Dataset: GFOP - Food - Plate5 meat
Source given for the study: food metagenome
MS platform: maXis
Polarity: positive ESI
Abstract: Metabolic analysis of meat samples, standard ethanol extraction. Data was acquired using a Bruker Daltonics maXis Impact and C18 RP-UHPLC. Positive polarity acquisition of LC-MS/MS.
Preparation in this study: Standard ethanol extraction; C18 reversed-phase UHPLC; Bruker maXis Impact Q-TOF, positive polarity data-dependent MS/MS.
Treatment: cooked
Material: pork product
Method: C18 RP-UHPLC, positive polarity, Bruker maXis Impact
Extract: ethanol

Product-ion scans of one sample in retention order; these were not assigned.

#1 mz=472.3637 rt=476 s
89.0611 (22) 121.0632 (97)
133.0851 (49) 147.0822 (23)
165.0905 (62) 209.1177 (20)
261.2216 (78) 305.2474 (59)
315.1804 (100) 316.1873 (17)

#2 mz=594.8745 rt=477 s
89.0602 (4) 133.0857 (6)
255.2313 (100) 256.2346 (18)
283.2618 (3)

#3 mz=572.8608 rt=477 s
89.0603 (4) 133.0860 (5)
255.2312 (100) 256.2345 (17)

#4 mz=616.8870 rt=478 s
89.0597 (16) 133.0850 (28)
255.2314 (100) 256.2340 (17)
283.2631 (41) 309.2788 (31)
475.9909 (11) 477.9842 (9)
540.0069 (31) 558.0174 (11)

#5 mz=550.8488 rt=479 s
89.0602 (4) 133.0859 (5)
255.2311 (100) 256.2341 (17)

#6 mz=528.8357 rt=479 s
89.0606 (3) 133.0853 (5)
255.2311 (100) 256.2343 (17)

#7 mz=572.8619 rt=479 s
89.0603 (4) 111.0431 (3)
133.0848 (11) 255.2305 (100)
256.2339 (18) 283.2625 (12)
309.2783 (4)

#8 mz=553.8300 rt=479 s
89.0609 (3) 99.0434 (3)
255.2310 (100) 256.2347 (21)
283.2648 (3) 550.3177 (4)
550.8193 (10) 551.3252 (4)
553.8285 (99)

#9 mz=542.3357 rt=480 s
89.0591 (4) 111.0444 (5)
133.0858 (7) 177.1104 (4)
255.2308 (100) 256.2335 (19)
261.2202 (4) 309.2771 (3)
517.2797 (5)

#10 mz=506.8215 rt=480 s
89.0600 (4) 133.0842 (4)
255.2311 (100) 256.2343 (16)

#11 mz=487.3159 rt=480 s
89.0599 (4) 133.0853 (4)
255.2311 (100) 256.2339 (19)
484.2790 (13) 484.7798 (11)

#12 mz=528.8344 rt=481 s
133.0839 (9) 177.1126 (4)
255.2315 (100) 256.2347 (20)
283.2610 (4)

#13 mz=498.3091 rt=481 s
89.0595 (7) 99.0448 (4)
133.0862 (10) 255.2312 (100)
256.2328 (18) 261.2185 (3)
391.1920 (4)

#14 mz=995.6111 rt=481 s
89.0603 (1) 133.0862 (4)
255.2308 (18) 256.2353 (11)
257.2379 (2) 283.2648 (1)
309.2773 (3) 991.6550 (2)
992.6584 (2) 995.6118 (100)

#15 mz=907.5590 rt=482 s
89.0599 (1) 133.0852 (1)
255.2311 (10) 256.2344 (7)
257.2372 (1) 283.2629 (2)
309.2773 (1) 903.6051 (1)
904.6072 (1) 907.5587 (100)

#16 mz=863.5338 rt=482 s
133.0853 (1) 177.1111 (1)
255.2314 (7) 256.2345 (5)
257.2376 (1) 283.2622 (3)
284.2663 (1) 309.2786 (1)
860.5811 (1) 863.5323 (100)

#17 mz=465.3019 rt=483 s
161.0625 (9) 216.0839 (10)
255.2316 (100) 256.2349 (23)
260.1081 (9) 277.0939 (11)
462.2652 (31) 462.7654 (27)
463.2737 (9) 463.3026 (13)

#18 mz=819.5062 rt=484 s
133.0856 (2) 177.1112 (1)
184.0732 (1) 255.2310 (4)
256.2347 (3) 257.2375 (1)
283.2622 (6) 284.2664 (1)
309.2768 (1) 819.5062 (100)

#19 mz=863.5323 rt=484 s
89.0601 (2) 133.0856 (6)
177.1110 (2) 255.2316 (11)
256.2355 (6) 283.2624 (18)
284.2652 (3) 309.2789 (9)
860.0106 (2) 863.5316 (100)

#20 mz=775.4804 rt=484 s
89.0606 (1) 133.0853 (1)
255.2308 (3) 256.2345 (2)
283.2621 (7) 284.2668 (1)
309.2776 (1) 771.9564 (1)
772.4613 (1) 775.4796 (100)

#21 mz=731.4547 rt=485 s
133.0851 (2) 184.0726 (5)
255.2310 (2) 256.2342 (1)
283.2628 (10) 284.2662 (2)
309.2779 (2) 727.9308 (1)
728.4335 (1) 731.4537 (100)

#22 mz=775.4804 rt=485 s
133.0855 (4) 255.2311 (3)
256.2342 (2) 283.2618 (23)
284.2660 (4) 309.2779 (4)
387.2886 (2) 771.9551 (2)
772.4589 (2) 775.4792 (100)

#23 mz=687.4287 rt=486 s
89.0606 (2) 133.0857 (3)
255.2325 (1) 256.2330 (1)
283.2627 (13) 284.2651 (2)
309.2778 (6) 310.2816 (1)
683.9033 (1) 687.4277 (100)

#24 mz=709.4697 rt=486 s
89.0609 (6) 133.0853 (11)
177.1118 (4) 255.2312 (100)
256.2344 (18) 283.2626 (49)
284.2662 (9) 309.2772 (10)
705.9191 (5) 707.4185 (5)

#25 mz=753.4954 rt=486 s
89.0602 (10) 133.0858 (16)
184.0724 (56) 255.2309 (38)
256.2347 (8) 283.2622 (100)
284.2655 (21) 309.2780 (17)
361.2732 (12) 749.9447 (10)

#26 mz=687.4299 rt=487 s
89.0594 (4) 133.0850 (7)
199.1686 (2) 283.2625 (31)
284.2654 (6) 309.2780 (13)
310.2801 (3) 683.9054 (2)
684.4061 (2) 687.4272 (100)

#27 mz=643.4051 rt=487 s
89.0597 (4) 133.0853 (10)
177.1116 (4) 243.1225 (2)
283.2619 (29) 284.2661 (5)
309.2782 (35) 310.2807 (8)
639.8803 (3) 643.4007 (100)

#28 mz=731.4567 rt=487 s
89.0601 (9) 133.0852 (17)
184.0728 (60) 255.2317 (16)
283.2624 (100) 284.2655 (22)
309.2779 (20) 727.9297 (10)
728.4328 (8) 731.4490 (46)

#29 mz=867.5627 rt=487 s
133.0859 (10) 177.1120 (5)
255.2313 (10) 256.2332 (7)
309.2785 (52) 310.2813 (11)
863.5300 (7) 864.5340 (9)
865.5406 (4) 867.5633 (100)

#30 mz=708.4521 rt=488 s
89.0591 (6) 133.0862 (17)
184.0720 (7) 255.2306 (11)
283.2621 (100) 284.2651 (18)
309.2781 (18) 705.4155 (21)
705.9165 (13) 706.4181 (8)

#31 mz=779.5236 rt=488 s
133.0874 (1) 184.0755 (9)
255.2353 (6) 256.2383 (5)
257.2408 (1) 283.2653 (1)
309.2825 (4) 387.2953 (1)
776.4974 (1) 779.5237 (100)

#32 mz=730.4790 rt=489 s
89.0615 (4) 133.0880 (10)
177.1140 (4) 184.0757 (15)
255.2350 (100) 256.2386 (17)
283.2667 (20) 284.2702 (3)
309.2829 (5) 727.4393 (4)

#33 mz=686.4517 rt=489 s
89.0622 (7) 133.0872 (13)
177.1147 (6) 255.2350 (100)
256.2389 (18) 283.2673 (47)
284.2698 (9) 309.2829 (16)
683.4129 (10) 683.9138 (6)

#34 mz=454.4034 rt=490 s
85.0318 (46) 86.0344 (2)
135.1213 (3) 144.1055 (8)
275.2818 (2) 293.2922 (3)
311.2304 (2) 395.3292 (7)
396.3328 (2) 454.4026 (100)

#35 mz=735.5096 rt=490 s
133.0893 (1) 184.0787 (7)
255.2392 (4) 256.2426 (3)
257.2466 (1) 283.2725 (2)
309.2878 (6) 310.2913 (2)
732.4796 (1) 735.5090 (100)

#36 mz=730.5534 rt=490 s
89.0633 (5) 133.0901 (13)
177.1173 (4) 184.0787 (42)
255.2394 (100) 256.2429 (20)
283.2711 (24) 284.2758 (6)
309.2875 (13) 727.4516 (5)

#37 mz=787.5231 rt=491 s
133.0901 (13) 177.1165 (6)
184.0786 (100) 185.0819 (7)
309.2881 (77) 310.2917 (18)
784.4885 (12) 784.6094 (9)
784.9896 (10) 785.6129 (6)

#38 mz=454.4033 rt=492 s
85.0322 (62) 86.0346 (2)
95.0882 (2) 121.1051 (2)
144.1061 (11) 269.1817 (2)
293.2906 (4) 395.3264 (9)
396.3322 (2) 454.4025 (100)

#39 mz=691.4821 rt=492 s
133.0908 (3) 184.0778 (2)
255.2399 (4) 256.2452 (3)
283.2717 (4) 309.2881 (19)
437.2452 (2) 688.4560 (11)
689.4547 (5) 691.4814 (100)

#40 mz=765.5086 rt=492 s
89.0635 (7) 133.0898 (18)
177.1174 (6) 184.0787 (23)
255.2399 (7) 309.2881 (100)
310.2911 (25) 762.4755 (20)
762.9767 (17) 763.4782 (8)

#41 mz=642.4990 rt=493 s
89.0630 (4) 133.0902 (8)
255.2393 (100) 256.2427 (20)
283.2725 (17) 284.2784 (3)
309.2885 (14) 310.2919 (3)

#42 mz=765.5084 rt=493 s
89.0634 (8) 133.0904 (15)
177.1171 (5) 184.0788 (22)
265.2609 (4) 309.2884 (100)
310.2920 (23) 762.4767 (17)
762.9774 (13) 763.4787 (7)

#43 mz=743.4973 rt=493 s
89.0639 (6) 133.0900 (15)
177.1172 (5) 184.0792 (30)
309.2887 (100) 310.2924 (23)
603.5542 (14) 740.4613 (17)
740.9637 (14) 741.4644 (7)

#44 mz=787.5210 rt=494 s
133.0902 (13) 177.1176 (6)
184.0789 (100) 309.2887 (83)
310.2923 (21) 784.4892 (14)
784.6085 (10) 784.9936 (13)
785.4971 (7) 785.6160 (6)

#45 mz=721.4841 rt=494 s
89.0637 (6) 133.0899 (15)
177.1180 (5) 184.0797 (10)
265.2615 (3) 309.2887 (100)
310.2913 (24) 718.4488 (17)
718.9489 (18) 719.4493 (7)

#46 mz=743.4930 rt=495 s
89.0636 (7) 133.0903 (16)
184.0789 (35) 309.2884 (100)
310.2917 (24) 603.5534 (13)
604.5559 (5) 740.4624 (16)
740.9640 (14) 741.4682 (7)

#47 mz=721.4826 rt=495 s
89.0624 (6) 133.0902 (15)
177.1161 (6) 184.0784 (11)
265.2603 (4) 309.2882 (100)
310.2918 (24) 718.4472 (18)
718.9494 (15) 719.4503 (6)

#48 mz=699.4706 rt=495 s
89.0632 (8) 133.0899 (17)
135.1217 (4) 177.1179 (7)
265.2599 (6) 309.2882 (100)
310.2924 (24) 696.4344 (21)
696.9366 (15) 697.4412 (8)

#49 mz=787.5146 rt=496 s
133.0902 (8) 184.0789 (100)
185.0824 (6) 309.2885 (67)
310.2918 (14) 784.4915 (10)
784.6101 (9) 784.9915 (9)
785.4934 (5) 785.6124 (6)

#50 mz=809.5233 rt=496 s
89.0635 (5) 133.0902 (12)
177.1173 (4) 184.0794 (9)
309.2883 (100) 310.2921 (25)
806.5041 (14) 807.0060 (13)
807.5077 (8) 809.5114 (89)

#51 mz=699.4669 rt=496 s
89.0633 (6) 133.0898 (13)
135.1212 (3) 177.1179 (4)
265.2607 (4) 309.2882 (100)
310.2918 (22) 696.4330 (17)
696.9368 (14) 697.4356 (6)

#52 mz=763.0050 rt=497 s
89.0638 (5) 133.0902 (13)
177.1166 (6) 184.0788 (56)
185.0820 (8) 265.2609 (4)
309.2880 (100) 310.2922 (21)
311.2949 (4) 759.5939 (3)

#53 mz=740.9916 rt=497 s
89.0630 (6) 133.0898 (11)
177.1186 (5) 184.0789 (28)
265.2601 (4) 309.2881 (100)
310.2912 (20) 603.5552 (11)
604.5568 (3)

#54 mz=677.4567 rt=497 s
89.0627 (8) 133.0899 (16)
177.1181 (4) 184.0787 (21)
265.2595 (5) 309.2881 (100)
310.2916 (21) 674.4205 (19)
674.9202 (14) 675.4265 (9)

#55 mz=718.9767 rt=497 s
89.0641 (4) 133.0904 (13)
177.1177 (6) 184.0790 (33)
265.2606 (5) 309.2883 (100)
310.2925 (21) 715.4789 (5)
716.4796 (4)

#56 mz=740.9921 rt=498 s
89.0628 (7) 133.0904 (12)
177.1178 (5) 184.0790 (41)
185.0834 (3) 265.2604 (4)
309.2882 (100) 310.2916 (23)
603.5540 (13) 604.5576 (4)

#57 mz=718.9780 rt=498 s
89.0631 (5) 133.0896 (12)
177.1180 (4) 184.0789 (45)
265.2619 (4) 309.2886 (100)
310.2921 (23) 715.4838 (5)
716.4781 (4)

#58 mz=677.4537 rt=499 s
89.0643 (7) 133.0904 (14)
184.0784 (7) 243.1317 (5)
265.2584 (5) 309.2888 (100)
310.2919 (27) 674.4236 (17)
674.9234 (10) 675.4273 (6)

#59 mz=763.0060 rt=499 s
89.0637 (5) 133.0897 (13)
177.1180 (5) 184.0789 (100)
185.0824 (15) 309.2885 (96)
310.2921 (19) 311.2977 (4)
759.5092 (5) 759.5989 (6)

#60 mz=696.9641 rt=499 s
89.0639 (6) 133.0897 (9)
177.1172 (4) 265.2605 (5)
309.2886 (100) 310.2929 (20)
693.4464 (4) 694.0959 (4)
694.4396 (6) 694.7653 (4)
